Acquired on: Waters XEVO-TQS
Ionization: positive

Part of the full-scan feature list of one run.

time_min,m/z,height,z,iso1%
6.88,147.130,1.3e8,-,-
6.88,146.873,1.3e8,-,-
6.88,146.745,1.3e8,-,-
6.88,146.809,1.3e8,-,-
6.88,361.383,1.3e8,-,-
6.92,147.194,1.3e8,-,-
6.92,146.617,1.3e8,-,-
6.92,146.681,1.3e8,-,-
6.98,565.365,1.3e8,-,-
6.98,565.493,1.3e8,-,-
6.98,565.301,1.3e8,-,-
6.98,565.685,1.3e8,-,-
6.98,565.621,1.3e8,-,-
6.98,587.452,1.3e8,-,-
6.98,565.749,1.2e8,-,-
6.98,587.388,1.2e8,-,-
6.98,587.260,1.1e8,-,-
7.02,565.557,1.3e8,-,-
7.02,565.429,1.3e8,-,-
7.02,477.205,1.3e8,-,-
7.02,477.397,1.3e8,-,-
7.02,543.021,1.3e8,-,-
7.02,543.149,1.3e8,-,-
7.02,543.213,1.3e8,-,-
7.02,543.277,1.3e8,-,-
7.02,543.341,1.3e8,-,-
7.02,543.405,1.3e8,-,-
7.02,543.469,1.3e8,-,-
7.02,543.533,1.3e8,-,-
7.02,543.597,1.3e8,-,-
7.02,543.661,1.3e8,-,-
7.02,543.725,1.3e8,-,-
7.02,543.789,1.3e8,-,-
7.02,521.125,1.3e8,-,-
7.02,521.510,1.3e8,-,-
7.02,521.381,1.3e8,-,-
7.02,543.085,1.3e8,-,-
7.02,543.917,1.3e8,-,-
7.02,542.957,1.3e8,-,-
7.02,477.013,1.3e8,-,-
7.02,476.949,1.2e8,-,-
7.05,673.623,1.3e8,-,-
7.05,673.559,1.3e8,-,-
7.05,584.315,1.3e8,-,-
7.05,584.379,1.3e8,-,-
7.05,584.443,1.3e8,-,-
7.05,584.507,1.3e8,-,-
7.05,584.571,1.3e8,-,-
7.05,584.635,1.3e8,-,-
7.05,584.699,1.3e8,-,-
7.05,584.251,1.3e8,-,-
7.05,583.803,1.3e8,-,-
7.05,583.867,1.3e8,-,-
7.05,583.931,1.3e8,-,-
7.05,583.995,1.3e8,-,-
7.05,584.059,1.3e8,-,-
7.05,584.123,1.3e8,-,-
7.05,584.187,1.3e8,-,-
7.05,627.785,1.3e8,-,-
7.05,629.578,1.3e8,-,-
7.05,629.514,1.3e8,-,-
7.05,629.450,1.3e8,-,-
7.05,629.386,1.3e8,-,-
7.05,629.322,1.3e8,-,-
7.05,629.258,1.3e8,-,-
7.05,629.194,1.3e8,-,-
7.05,629.129,1.3e8,-,-
7.05,629.066,1.3e8,-,-
7.05,629.002,1.3e8,-,-
7.05,628.937,1.3e8,-,-
7.05,628.873,1.3e8,-,-
7.05,628.809,1.3e8,-,-
7.05,628.745,1.3e8,-,-
7.05,628.681,1.3e8,-,-
7.05,762.162,1.3e8,-,-
7.05,762.098,1.3e8,-,-
7.05,762.034,1.3e8,-,-
7.05,761.970,1.3e8,-,-
7.05,761.906,1.3e8,-,-
7.05,760.497,1.3e8,-,-
7.05,805.950,1.3e8,-,-
7.05,806.078,1.3e8,-,-
7.05,804.414,1.3e8,-,-
7.05,804.350,1.3e8,-,-
7.05,806.206,1.3e8,-,-
7.05,359.462,1.3e8,-,-
7.05,805.822,1.3e8,-,-
7.05,804.286,1.3e8,-,-
7.05,804.222,1.3e8,-,-
7.05,804.158,1.3e8,-,-
7.05,848.778,1.3e8,-,-
7.05,848.842,1.3e8,-,-
7.05,848.906,1.3e8,-,-
7.05,848.970,1.3e8,-,-
7.05,849.098,1.3e8,-,-
7.05,849.226,1.3e8,-,-
7.05,849.290,1.3e8,-,-
7.05,848.266,1.3e8,-,-
7.05,848.330,1.3e8,-,-
7.05,848.394,1.3e8,-,-
7.05,848.458,1.3e8,-,-
7.05,848.522,1.3e8,-,-
7.05,848.586,1.3e8,-,-
7.05,848.650,1.3e8,-,-
7.05,848.714,1.3e8,-,-
7.05,849.354,1.3e8,-,-
7.05,849.866,1.3e8,-,-
7.05,849.930,1.3e8,-,-
7.05,849.995,1.3e8,-,-
7.05,850.059,1.3e8,-,-
7.05,850.122,1.3e8,-,-
7.05,850.187,1.3e8,-,-
7.05,850.315,1.3e8,-,-
7.05,717.861,1.3e8,-,-
7.05,717.733,1.3e8,-,-
7.05,717.605,1.3e8,-,-
7.05,848.202,1.3e8,-,-
7.05,848.074,1.3e8,-,-
7.05,848.010,1.3e8,-,-
7.05,847.946,1.3e8,-,-
7.05,848.138,1.3e8,-,-
7.05,850.251,1.3e8,-,-
7.05,673.687,1.3e8,-,-
7.05,717.925,1.3e8,-,-
7.05,717.989,1.3e8,-,-
7.05,673.751,1.2e8,-,-
7.05,718.053,1.2e8,-,-
7.05,627.721,1.2e8,-,-
7.05,718.117,1.2e8,-,-
7.05,673.879,9.7e7,-,-
7.05,673.943,9.3e7,-,-
7.05,671.703,9.2e7,-,-
7.09,540.396,1.3e8,-,-
7.09,540.460,1.3e8,-,-
7.09,540.524,1.3e8,-,-
7.09,540.332,1.3e8,-,-
7.09,539.884,1.3e8,-,-
7.09,539.948,1.3e8,-,-
7.09,540.012,1.3e8,-,-
7.09,540.076,1.3e8,-,-
7.09,540.140,1.3e8,-,-
7.09,540.204,1.3e8,-,-
7.09,540.268,1.3e8,-,-
7.09,584.763,1.3e8,-,-
7.09,584.827,1.3e8,-,-
7.09,361.383,1.3e8,-,-
7.12,147.258,1.3e8,-,-
7.12,147.194,1.3e8,-,-
7.12,146.553,1.3e8,-,-
7.12,147.322,1.3e8,-,-
7.12,146.425,1.1e8,-,-
7.15,146.489,1.3e8,-,-
7.26,722.278,1.3e8,-,-
7.26,722.150,1.3e8,-,-
7.26,722.214,1.3e8,-,-
7.26,722.022,1.2e8,-,-
7.29,546.670,1.3e8,-,-
7.29,546.734,1.3e8,-,-
7.29,678.553,1.3e8,-,-
7.29,678.489,1.3e8,-,-
7.29,678.361,1.3e8,-,-
7.29,678.297,1.3e8,-,-
7.29,678.169,1.3e8,-,-
7.29,678.105,1.3e8,-,-
7.29,545.902,1.3e8,-,-
7.29,545.966,1.3e8,-,-
7.29,546.030,1.3e8,-,-
7.29,634.891,1.3e8,-,-
7.29,634.827,1.3e8,-,-
7.29,634.763,1.3e8,-,-
7.29,634.699,1.3e8,-,-
7.29,634.635,1.3e8,-,-
7.29,634.571,1.3e8,-,-
7.29,634.507,1.3e8,-,-
7.29,634.443,1.3e8,-,-
7.29,634.379,1.3e8,-,-
7.29,634.315,1.3e8,-,-
7.29,634.251,1.3e8,-,-
7.29,634.187,1.3e8,-,-
7.29,634.123,1.3e8,-,-
7.29,634.059,1.3e8,-,-
7.29,633.995,1.3e8,-,-
7.29,590.653,1.3e8,-,-
7.29,590.589,1.3e8,-,-
7.29,589.949,1.3e8,-,-
7.29,590.013,1.3e8,-,-
7.29,590.077,1.3e8,-,-
7.29,590.141,1.3e8,-,-
7.29,590.205,1.3e8,-,-
7.29,590.269,1.3e8,-,-
7.29,590.333,1.3e8,-,-
7.29,590.397,1.3e8,-,-
7.29,590.461,1.3e8,-,-
7.29,590.525,1.3e8,-,-
7.29,569.974,1.3e8,-,-
7.29,570.038,1.3e8,-,-
7.29,570.102,1.3e8,-,-
7.29,570.166,1.3e8,-,-
7.29,570.230,1.3e8,-,-
7.29,570.294,1.3e8,-,-
7.29,570.358,1.3e8,-,-
7.29,251.827,1.3e8,-,-
7.29,251.891,1.3e8,-,-
7.29,251.955,1.3e8,-,-
7.29,251.763,1.3e8,-,-
7.29,252.019,1.3e8,-,-
7.29,252.083,1.3e8,-,-
7.29,252.147,1.3e8,-,-
7.29,252.212,1.3e8,-,-
7.29,251.571,1.3e8,-,-
7.29,251.635,1.3e8,-,-
7.29,359.526,1.3e8,-,-
7.29,251.699,1.3e8,-,-
7.29,678.425,1.3e8,-,-
7.29,678.233,1.3e8,-,-
7.29,678.041,1.3e8,-,-
7.29,252.276,1.3e8,-,-
7.29,251.507,1.3e8,-,-
7.29,545.838,1.3e8,-,-
7.29,722.406,1.3e8,-,-
7.29,678.681,1.3e8,-,-
7.29,252.340,1.1e8,-,-
7.29,253.876,1.1e8,-,-
7.29,254.068,1.0e8,-,-
7.29,253.812,1.0e8,-,-
7.29,253.940,1.0e8,-,-
7.29,254.004,1.0e8,-,-
7.29,254.132,1.0e8,-,-
7.29,253.748,1.0e8,-,-
7.29,254.197,9.5e7,-,-
7.29,253.684,9.4e7,-,-
7.29,253.620,9.0e7,-,-
7.32,546.542,1.3e8,-,-
7.32,546.606,1.3e8,-,-
7.32,546.478,1.3e8,-,-
7.32,546.414,1.3e8,-,-
7.32,546.094,1.3e8,-,-
7.32,546.158,1.3e8,-,-
7.32,546.222,1.3e8,-,-
7.32,546.286,1.3e8,-,-
7.32,546.350,1.3e8,-,-
7.32,502.111,1.3e8,-,-
7.32,502.367,1.3e8,-,-
7.32,502.303,1.3e8,-,-
7.32,502.175,1.3e8,-,-
7.32,502.239,1.3e8,-,-
7.32,502.559,1.3e8,-,-
7.32,502.495,1.3e8,-,-
7.32,502.431,1.3e8,-,-
7.32,502.047,1.3e8,-,-
7.32,501.983,1.2e8,-,-
7.32,502.623,1.0e8,-,-
7.36,144.632,1.3e8,-,-
7.36,144.696,1.3e8,-,-
7.36,144.504,1.3e8,-,-
7.36,144.568,1.3e8,-,-
7.36,145.144,1.3e8,-,-
7.36,145.208,1.3e8,-,-
7.36,145.272,1.3e8,-,-
7.36,146.873,1.3e8,-,-
7.36,146.937,1.3e8,-,-
7.36,147.001,1.3e8,-,-
7.36,147.065,1.3e8,-,-
7.36,147.130,1.3e8,-,-
7.36,147.194,1.3e8,-,-
7.36,146.809,1.3e8,-,-
7.36,146.681,1.3e8,-,-
7.39,145.336,1.3e8,-,-
7.39,146.745,1.3e8,-,-
7.43,146.553,1.3e8,-,-
7.43,146.617,1.3e8,-,-
7.46,147.258,1.3e8,-,-
7.49,529.256,1.3e8,-,-
7.49,529.320,1.3e8,-,-
7.49,529.384,1.3e8,-,-
7.49,529.448,1.3e8,-,-
7.49,529.512,1.3e8,-,-
7.49,529.576,1.3e8,-,-
7.49,628.553,9.8e7,-,-
7.53,360.422,1.3e8,-,-
7.53,628.425,1.1e8,-,-
7.53,628.489,1.0e8,-,-
7.56,732.009,1.3e8,-,-
7.56,731.881,1.3e8,-,-
7.56,731.945,1.3e8,-,-
7.56,733.225,1.3e8,-,-
7.56,733.097,1.3e8,-,-
7.56,733.033,1.3e8,-,-
7.56,732.969,1.3e8,-,-
7.56,732.905,1.3e8,-,-
7.56,732.841,1.3e8,-,-
7.56,732.777,1.3e8,-,-
7.56,732.713,1.3e8,-,-
7.56,732.649,1.3e8,-,-
7.56,732.585,1.3e8,-,-
7.56,732.521,1.3e8,-,-
7.56,733.161,1.3e8,-,-
7.56,732.393,1.3e8,-,-
7.56,731.817,1.3e8,-,-
7.56,584.379,1.2e8,-,-
7.56,584.251,1.2e8,-,-
7.56,584.315,1.2e8,-,-
7.56,584.507,1.1e8,-,-
7.56,584.187,1.1e8,-,-
7.56,584.443,1.1e8,-,-
7.56,584.123,1.1e8,-,-
7.56,584.059,1.0e8,-,-
7.56,584.571,1.0e8,-,-
7.56,584.635,9.6e7,-,-
7.56,583.995,9.2e7,-,-
7.56,584.699,9.0e7,-,-
7.60,732.201,1.3e8,-,-
7.60,732.137,1.3e8,-,-
7.60,732.073,1.3e8,-,-
7.60,732.265,1.3e8,-,-
7.60,732.457,1.3e8,-,-
7.60,732.329,1.3e8,-,-
7.60,540.204,1.1e8,-,-
7.60,540.396,1.0e8,-,-
7.60,540.268,1.0e8,-,-
7.60,540.332,1.0e8,-,-
7.60,540.524,9.9e7,-,-
7.60,540.460,9.9e7,-,-
7.60,540.588,9.4e7,-,-
7.60,540.140,9.4e7,-,-
7.60,540.012,9.3e7,-,-
7.60,540.076,9.0e7,-,-
7.63,359.526,1.3e8,-,-
7.66,686.491,9.1e7,-,-
7.70,145.336,1.3e8,-,-
7.70,146.617,1.3e8,-,-
7.70,146.681,1.3e8,-,-
7.70,642.446,9.5e7,-,-
7.70,642.382,9.4e7,-,-
7.70,642.318,9.1e7,-,-
7.73,361.447,1.3e8,-,-
7.73,598.464,9.2e7,-,-
7.73,598.400,9.1e7,-,-
7.80,359.590,1.3e8,-,-
7.90,359.526,1.3e8,-,-
7.94,361.447,1.3e8,-,-
8.00,359.846,1.3e8,-,-
8.00,359.590,1.3e8,-,-
8.00,359.910,1.3e8,-,-
8.04,360.358,1.3e8,-,-
8.04,359.654,1.3e8,-,-
8.11,144.504,1.3e8,-,-
8.11,145.272,1.3e8,-,-
8.11,147.001,1.3e8,-,-
8.17,359.782,1.3e8,-,-
8.17,359.910,1.3e8,-,-
8.17,359.974,1.3e8,-,-
8.17,360.038,1.3e8,-,-
8.21,360.166,1.3e8,-,-
8.21,361.511,1.3e8,-,-
8.21,359.718,1.3e8,-,-
8.21,360.102,1.3e8,-,-
8.24,360.294,1.3e8,-,-
8.24,362.791,1.3e8,-,-
8.24,361.959,1.3e8,-,-
8.28,144.504,1.3e8,-,-
8.28,360.230,1.3e8,-,-
8.28,361.767,1.3e8,-,-
8.28,362.984,1.3e8,-,-
8.28,362.087,1.3e8,-,-
8.31,565.429,1.0e8,-,-
8.31,565.365,9.1e7,-,-
8.34,557.426,1.3e8,-,-
8.34,565.493,9.3e7,-,-
8.34,565.301,9.2e7,-,-
8.38,491.419,1.3e8,-,-
8.38,491.547,1.3e8,-,-
8.38,491.483,1.3e8,-,-
8.38,491.355,1.3e8,-,-
8.38,491.291,1.3e8,-,-
8.41,788.025,1.3e8,-,-
8.41,832.454,1.3e8,-,-
8.41,832.518,1.3e8,-,-
8.41,832.326,1.3e8,-,-
8.41,832.390,1.3e8,-,-
8.41,788.089,1.3e8,-,-
8.41,788.665,1.3e8,-,-
8.41,788.601,1.3e8,-,-
8.41,788.537,1.3e8,-,-
8.41,788.473,1.3e8,-,-
8.41,788.409,1.3e8,-,-
8.41,788.345,1.3e8,-,-
8.41,788.281,1.3e8,-,-
8.41,788.217,1.3e8,-,-
8.41,788.153,1.3e8,-,-
8.41,744.557,1.3e8,-,-
8.41,744.493,1.3e8,-,-
8.41,744.429,1.3e8,-,-
8.41,744.364,1.3e8,-,-
8.41,744.300,1.3e8,-,-
8.41,744.236,1.3e8,-,-
8.41,744.172,1.3e8,-,-
8.41,744.108,1.3e8,-,-
8.41,744.044,1.3e8,-,-
8.41,832.262,1.3e8,-,-
